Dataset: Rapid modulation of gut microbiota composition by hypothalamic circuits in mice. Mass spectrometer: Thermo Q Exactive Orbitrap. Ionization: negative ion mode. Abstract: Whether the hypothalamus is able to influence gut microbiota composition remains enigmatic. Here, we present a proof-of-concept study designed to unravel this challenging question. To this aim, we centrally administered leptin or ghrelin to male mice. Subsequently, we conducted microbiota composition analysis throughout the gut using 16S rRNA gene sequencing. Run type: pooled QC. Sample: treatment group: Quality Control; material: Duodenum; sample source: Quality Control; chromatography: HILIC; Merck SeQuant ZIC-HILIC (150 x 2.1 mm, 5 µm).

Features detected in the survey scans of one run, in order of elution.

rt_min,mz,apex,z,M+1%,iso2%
10.25,82.9795,2.4e5,-,-,-
10.25,186.9347,2.4e5,1,17,-
10.25,249.9424,2.3e5,-,-,-
10.25,189.8588,2.2e5,-,-,-
10.25,280.1070,2.1e5,-,-,-
10.25,203.9372,2.0e5,-,-,-
10.25,228.9991,1.5e5,-,-,-
10.25,188.9427,1.3e5,-,-,-
10.25,320.1286,1.2e5,-,-,-
10.25,223.9004,1.2e5,-,-,-
10.25,187.0201,1.1e5,-,-,-
10.25,157.9322,1.0e5,-,-,-
10.25,88.9886,9.8e4,-,-,-
10.25,199.0199,9.3e4,-,-,-
10.25,416.2153,9.3e4,-,-,-
10.25,142.9450,8.0e4,-,-,-
10.25,175.9427,8.0e4,-,-,-
10.25,172.9587,7.4e4,-,-,-
10.25,92.9755,6.6e4,-,-,-
10.25,281.2483,6.0e4,-,-,-
10.25,80.9172,5.3e4,-,-,-
10.25,171.0672,5.1e4,-,-,-
10.25,235.9540,4.8e4,-,-,-
10.25,143.9530,4.3e4,-,-,-
10.25,159.0786,4.2e4,-,-,-
10.30,116.0730,8.7e5,-,-,-
10.30,98.9499,6.8e5,-,-,-
10.30,287.0519,6.5e5,-,-,-
10.30,259.8159,6.1e5,-,-,-
10.30,154.0157,5.7e5,1,10,-
10.30,146.0470,4.9e5,-,-,-
10.30,138.9718,4.3e5,-,-,-
10.30,73.0297,3.3e5,-,-,-
10.30,199.0385,3.2e5,-,-,-
10.30,160.0625,2.5e5,-,-,-
10.30,190.0552,2.5e5,1,18,-
10.30,116.0366,2.4e5,-,-,-
10.30,169.0516,2.3e5,-,-,-
10.30,151.0623,2.3e5,-,-,-
10.30,103.0048,2.2e5,-,-,-
10.30,172.0989,2.2e5,-,-,-
10.30,137.1056,2.1e5,-,-,-
10.30,147.0309,2.0e5,-,-,-
10.30,279.2327,2.0e5,-,-,-
10.30,158.0833,1.9e5,-,-,-
10.30,172.0261,1.8e5,-,-,-
10.30,184.9936,1.7e5,-,-,-
10.30,222.0269,1.7e5,-,-,-
10.30,256.8219,1.7e5,-,-,-
10.30,164.0131,1.5e5,-,-,-
10.30,150.9814,1.4e5,-,-,-
10.30,125.0005,1.4e5,-,-,-
10.30,178.0519,1.3e5,-,-,-
10.30,187.0984,1.3e5,-,-,-
10.30,219.8460,1.3e5,-,-,-
10.30,161.0103,1.3e5,-,-,-
10.30,258.8187,1.2e5,-,-,-
10.30,389.2463,1.2e5,-,-,-
10.30,253.0137,1.1e5,-,-,-
10.30,253.8267,9.7e4,-,-,-
10.30,122.0868,9.3e4,-,-,-
10.30,92.0107,8.8e4,-,-,-
10.30,126.0321,8.7e4,-,-,-
10.30,173.0828,8.6e4,-,-,-
10.30,134.0505,7.4e4,-,-,-
10.30,162.0241,6.1e4,-,-,-
10.30,188.0937,5.9e4,-,-,-
10.30,118.0061,5.8e4,-,-,-
10.30,174.0240,5.6e4,-,-,-
10.30,150.0362,5.6e4,-,-,-
10.30,202.1093,5.4e4,-,-,-
10.30,223.0465,5.1e4,-,-,-
10.35,217.1198,7.9e5,-,-,-
10.35,236.9714,6.0e5,-,-,-
10.35,112.0417,6.0e5,-,-,-
10.35,245.1142,6.0e5,-,-,-
10.35,332.1253,3.5e5,-,-,-
10.35,375.1886,3.5e5,-,-,-
10.35,233.9302,2.9e5,-,-,-
10.35,389.2042,2.2e5,-,-,-
10.35,513.2675,2.1e5,-,-,-
10.35,371.1937,1.8e5,-,-,-
10.35,177.0413,1.7e5,-,-,-
10.35,96.9611,1.7e5,-,-,-
10.35,425.1811,1.6e5,-,-,-
10.35,236.0052,8.8e4,-,-,-
10.35,221.8428,8.7e4,-,-,-
10.35,194.0256,8.6e4,-,-,-
10.35,63.9926,7.9e4,-,-,-
10.35,351.1528,7.2e4,-,-,-
10.35,176.0395,7.0e4,-,-,-
10.35,134.8959,6.2e4,-,-,-
10.35,427.1778,5.2e4,-,-,-
10.35,178.9781,4.8e4,-,-,-
10.35,200.0936,4.3e4,-,-,-
10.35,82.9466,4.1e4,-,-,-
10.35,202.0363,4.0e4,-,-,-
10.35,304.2359,3.9e4,-,-,-
10.40,444.2099,5.2e5,-,-,-
10.40,124.9562,5.1e5,-,-,-
10.40,318.1671,4.2e5,1,17,-
10.40,248.9219,2.3e5,-,-,-
10.40,84.9518,1.5e5,-,-,-
10.40,346.1620,1.3e5,-,-,-
10.40,387.1883,1.0e5,-,-,-
10.40,185.0574,6.4e4,-,-,-
10.46,206.1039,9.7e5,1,10,-
10.46,301.1515,3.5e5,-,-,-
10.46,120.0137,3.1e5,-,-,-
10.46,114.9275,2.1e5,-,-,-
10.46,146.0834,1.9e5,-,-,-
10.46,218.1037,1.6e5,-,-,-
10.46,188.0572,1.4e5,-,-,-
10.46,614.3168,1.3e5,-,-,-
10.46,196.0752,1.2e5,-,-,-
10.46,90.9934,1.2e5,-,-,-
10.46,236.0778,1.1e5,-,-,-
10.46,460.2409,7.4e4,-,-,-
10.46,138.0208,7.3e4,-,-,-
10.46,125.0024,7.3e4,-,-,-
10.46,132.0314,6.9e4,-,-,-
10.46,229.0061,6.7e4,-,-,-
10.46,129.9376,6.6e4,-,-,-
10.46,162.0500,6.5e4,-,-,-
10.46,280.2360,5.8e4,-,-,-
10.51,151.0272,5.8e5,-,-,-
10.51,205.0658,4.5e5,-,-,-
10.51,274.1405,3.9e5,-,-,-
10.51,207.9946,2.2e5,-,-,-
10.51,217.0656,1.2e5,-,-,-
10.51,373.1727,1.1e5,-,-,-
10.51,125.0368,1.1e5,-,-,-
10.51,127.0161,1.0e5,-,-,-
10.51,235.9263,7.3e4,-,-,-
10.51,159.0310,7.2e4,-,-,-
10.51,126.0209,6.4e4,-,-,-
10.51,131.0725,6.1e4,-,-,-
10.51,121.0056,5.9e4,-,-,-
10.51,157.0377,5.0e4,-,-,-
10.51,189.0413,4.9e4,-,-,-
10.56,173.0576,5.4e4,-,-,-
10.62,209.0672,8.9e5,1,7,-
10.62,128.9550,8.2e5,-,-,-
10.62,258.1457,2.4e5,-,-,-
10.62,197.0674,2.3e5,-,-,-
10.62,145.9509,1.9e5,-,-,-
10.62,303.2329,1.9e5,-,-,-
10.62,277.0863,1.6e5,-,-,-
10.62,144.0677,1.5e5,-,-,-
10.62,112.0246,1.3e5,-,-,-
10.62,237.0618,7.1e4,-,-,-
10.62,453.2859,5.8e4,-,-,-
10.62,180.0167,5.2e4,-,-,-
10.67,286.8534,3.7e5,-,-,-
10.67,202.8928,2.7e5,-,-,-
10.67,288.8508,2.3e5,-,-,-
10.67,370.8150,2.3e5,-,-,-
10.67,239.0774,1.8e5,-,-,-
10.67,128.9522,1.6e5,-,-,-
10.67,290.0646,1.6e5,-,-,-
10.67,204.8899,1.2e5,-,-,-
10.67,192.0674,8.5e4,-,-,-
10.67,456.7728,8.0e4,-,-,-
10.67,187.0732,5.9e4,-,-,-
10.67,266.9499,4.3e4,-,-,-
10.72,634.7278,5.4e5,-,-,-
10.72,716.6914,4.9e5,-,-,-
10.72,172.9866,3.4e5,-,-,-
10.72,154.0587,3.2e5,-,-,-
10.72,718.6889,2.8e5,-,-,-
10.72,800.6523,2.7e5,-,-,-
10.72,384.8395,2.7e5,-,-,-
10.72,300.8781,2.5e5,-,-,-
10.72,468.8009,2.1e5,-,-,-
10.72,802.6508,2.1e5,-,-,-
10.72,552.7617,1.6e5,-,-,-
10.72,84.9697,1.1e5,-,-,-
10.72,132.9630,1.1e5,-,-,-
10.72,142.9763,1.1e5,-,-,-
10.72,174.0998,1.0e5,-,-,-
10.72,216.9175,7.9e4,-,-,-
10.72,150.0406,7.6e4,-,-,-
10.72,91.0193,7.5e4,-,-,-
10.72,186.0780,3.4e4,-,-,-
10.78,280.9082,1.7e5,-,-,-
10.78,364.8699,1.1e5,-,-,-
10.78,128.9449,7.1e4,-,-,-
10.78,136.0348,7.0e4,-,-,-
10.78,176.0938,5.9e4,-,-,-
10.78,128.9382,5.1e4,-,-,-
10.78,140.0366,3.8e4,-,-,-
10.83,289.0676,6.3e4,-,-,-
10.88,224.0780,4.5e5,-,-,-
10.88,178.0730,1.2e5,-,-,-
10.93,163.0259,9.4e5,-,-,-
10.93,231.0989,1.6e5,-,-,-
10.99,191.9956,4.5e5,-,-,-
10.99,114.0573,3.3e5,-,-,-
11.04,134.0484,3.9e5,-,-,-
11.04,134.0186,3.7e5,-,-,-
